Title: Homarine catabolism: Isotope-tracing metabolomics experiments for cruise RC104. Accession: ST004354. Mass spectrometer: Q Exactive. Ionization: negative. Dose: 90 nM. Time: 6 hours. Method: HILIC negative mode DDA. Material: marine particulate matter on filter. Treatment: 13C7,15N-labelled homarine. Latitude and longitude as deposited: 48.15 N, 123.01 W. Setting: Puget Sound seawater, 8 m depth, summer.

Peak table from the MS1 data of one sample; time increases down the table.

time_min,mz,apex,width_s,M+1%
22.94,257.947,1.9e4,25,-
22.94,74.988,1.4e4,21,-
22.94,83.032,1.3e4,13,-
22.96,129.091,3.5e4,43,-
22.96,82.048,1.4e4,13,-
22.98,212.094,8.0e4,16,-
22.98,211.912,2.3e4,12,-
22.98,61.004,1.9e4,48,-
22.98,268.964,1.5e4,34,-
22.98,221.444,1.4e4,8,-
23.00,270.065,1.8e4,41,-
23.00,155.999,1.7e4,26,-
23.00,190.081,1.4e4,14,-
23.02,206.952,1.0e5,157,-
23.02,188.046,1.9e4,12,-
23.02,106.033,1.6e4,11,-
23.02,263.911,1.3e4,11,-
23.02,136.978,1.3e4,7,-
23.04,61.017,1.0e5,7,-
23.04,248.965,2.7e4,26,-
23.04,143.070,1.9e4,22,-
23.06,212.055,8.5e4,17,-
23.06,107.060,1.7e4,12,-
23.06,250.922,1.6e4,13,-
23.09,207.952,3.1e4,35,-
23.09,174.940,2.1e4,25,-
23.09,154.959,1.8e4,64,-
23.09,93.000,1.6e4,13,-
23.11,191.975,5.9e4,162,-
23.11,154.980,2.1e4,14,-
23.11,61.026,1.9e4,11,-
23.11,163.070,1.5e4,10,-
23.11,153.983,1.3e4,14,-
23.15,150.958,3.5e4,56,-
23.15,149.962,3.2e4,48,-
23.15,61.992,1.4e4,13,-
23.18,135.981,2.6e4,47,-
23.20,135.055,7.5e4,35,-
23.20,230.954,2.3e4,13,-
23.20,106.047,2.0e4,15,-
